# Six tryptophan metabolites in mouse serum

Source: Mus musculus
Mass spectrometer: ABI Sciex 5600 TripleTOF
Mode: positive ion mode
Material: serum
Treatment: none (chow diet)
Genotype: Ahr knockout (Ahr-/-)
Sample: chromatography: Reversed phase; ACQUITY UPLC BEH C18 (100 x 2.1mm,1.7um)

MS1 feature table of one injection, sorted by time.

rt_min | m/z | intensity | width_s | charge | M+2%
19.43 | 251.9132 | 1.0e2 | 16 | - | -
19.43 | 136.0617 | 8.1e1 | 13 | - | -
19.43 | 119.0862 | 7.2e1 | 16 | - | -
19.43 | 114.0907 | 7.0e1 | 13 | - | -
19.47 | 341.8107 | 8.6e1 | 10 | - | -
19.51 | 212.8809 | 5.3e2 | 18 | - | -
19.51 | 253.9079 | 3.0e2 | 21 | - | -
19.51 | 213.8875 | 2.7e2 | 31 | - | -
19.51 | 425.7638 | 1.3e2 | 13 | - | -
19.51 | 430.7361 | 9.7e1 | 13 | - | -
19.51 | 215.8887 | 7.1e1 | 13 | - | -
19.56 | 348.7836 | 1.5e2 | 18 | - | -
19.56 | 286.8829 | 1.1e2 | 18 | - | -
19.56 | 285.8231 | 1.1e2 | 13 | - | -
19.56 | 286.8318 | 1.0e2 | 21 | - | -
19.56 | 401.7364 | 9.9e1 | 10 | - | -
19.56 | 359.2032 | 5.4e1 | 10 | - | -
19.60 | 370.8348 | 4.9e2 | 26 | 1 | -
19.60 | 329.8075 | 1.6e2 | 23 | - | -
19.60 | 402.8062 | 1.4e2 | 18 | - | -
19.64 | 192.9335 | 9.4e1 | 16 | - | -
19.68 | 570.7140 | 3.3e2 | 10 | - | -
19.68 | 413.2659 | 2.1e2 | 31 | - | -
19.68 | 355.1110 | 1.6e2 | 18 | - | -
19.68 | 135.9448 | 1.5e2 | 13 | - | -
19.68 | 235.8734 | 1.3e2 | 13 | - | -
19.68 | 158.4660 | 1.3e2 | 18 | - | -
19.68 | 274.8590 | 1.2e2 | 23 | - | -
19.68 | 116.9266 | 1.0e2 | 13 | - | -
19.68 | 201.0089 | 8.4e1 | 16 | - | -
19.73 | 149.9557 | 2.8e2 | 21 | - | -
19.73 | 434.7108 | 1.3e2 | 18 | - | -
19.73 | 457.7663 | 1.2e2 | 13 | - | -
19.73 | 281.8322 | 1.2e2 | 18 | - | -
19.73 | 492.8189 | 1.1e2 | 18 | - | -
19.73 | 218.9269 | 7.4e1 | 16 | - | -
19.77 | 229.8823 | 1.2e2 | 18 | - | -
